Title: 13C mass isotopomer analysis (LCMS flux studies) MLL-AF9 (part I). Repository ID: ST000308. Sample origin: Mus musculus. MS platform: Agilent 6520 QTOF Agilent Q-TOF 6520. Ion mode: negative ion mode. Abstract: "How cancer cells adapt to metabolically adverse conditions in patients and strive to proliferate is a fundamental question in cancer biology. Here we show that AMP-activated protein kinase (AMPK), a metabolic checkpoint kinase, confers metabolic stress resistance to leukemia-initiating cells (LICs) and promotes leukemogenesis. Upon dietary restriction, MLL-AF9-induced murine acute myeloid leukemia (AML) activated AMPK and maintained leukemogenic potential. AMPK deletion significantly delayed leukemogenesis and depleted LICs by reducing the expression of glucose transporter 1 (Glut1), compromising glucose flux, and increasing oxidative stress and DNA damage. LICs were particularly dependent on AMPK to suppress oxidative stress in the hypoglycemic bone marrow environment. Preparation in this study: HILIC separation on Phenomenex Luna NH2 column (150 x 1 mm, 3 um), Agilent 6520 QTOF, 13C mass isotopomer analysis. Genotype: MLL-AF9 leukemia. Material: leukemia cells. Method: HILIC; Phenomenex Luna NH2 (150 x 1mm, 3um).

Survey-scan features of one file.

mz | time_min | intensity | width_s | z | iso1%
423.094 | 12.64 | 1.3e3 | 15 | - | -
619.236 | 12.64 | 1.3e3 | 94 | - | -
317.093 | 12.64 | 1.2e3 | 57 | - | -
249.029 | 12.65 | 5.6e3 | 23 | - | -
232.923 | 12.65 | 5.0e3 | 53 | 1 | 22
345.088 | 12.65 | 3.9e3 | 81 | - | -
160.841 | 12.65 | 2.2e3 | 105 | - | -
640.277 | 12.65 | 2.1e3 | 82 | - | -
445.131 | 12.65 | 1.6e3 | 10 | 1 | 33
390.127 | 12.65 | 1.4e3 | 30 | - | -
210.931 | 12.67 | 2.2e3 | 66 | - | -
388.130 | 12.67 | 2.1e3 | 44 | - | -
136.935 | 12.67 | 1.7e3 | 68 | - | -
248.044 | 12.67 | 1.7e3 | 18 | - | -
674.197 | 12.67 | 1.4e3 | 102 | - | -
233.058 | 12.67 | 1.3e3 | 24 | - | -
209.079 | 12.69 | 3.3e3 | 24 | - | -
286.911 | 12.69 | 1.9e3 | 20 | - | -
304.063 | 12.69 | 1.5e3 | 12 | - | -
401.048 | 12.69 | 1.4e3 | 12 | - | -
156.077 | 12.69 | 1.3e3 | 18 | - | -
406.162 | 12.69 | 1.3e3 | 8 | - | -
274.051 | 12.70 | 3.2e3 | 137 | 1 | 18
347.089 | 12.70 | 1.8e3 | 26 | - | -
389.118 | 12.70 | 1.8e3 | 25 | - | -
470.254 | 12.70 | 1.6e3 | 25 | - | -
211.970 | 12.75 | 4.3e3 | 8 | - | -
923.506 | 12.75 | 1.3e3 | 16 | - | -
661.277 | 12.77 | 1.5e3 | 8 | 1 | 43
191.986 | 12.79 | 4.9e3 | 7 | - | -
309.030 | 12.79 | 4.4e3 | 6 | 1 | 13
303.022 | 12.79 | 4.2e3 | 5 | - | -
331.011 | 12.79 | 3.4e3 | 4 | - | -
213.966 | 12.79 | 1.7e3 | 8 | - | -
865.591 | 12.79 | 1.5e3 | 9 | 1 | 53
71.014 | 12.80 | 5.4e3 | 8 | - | -
891.606 | 12.80 | 3.0e3 | 8 | 1 | 53
635.246 | 12.85 | 2.1e3 | 13 | - | -
974.394 | 12.87 | 1.5e3 | 11 | 1 | 40
188.000 | 12.89 | 1.4e3 | 9 | - | -
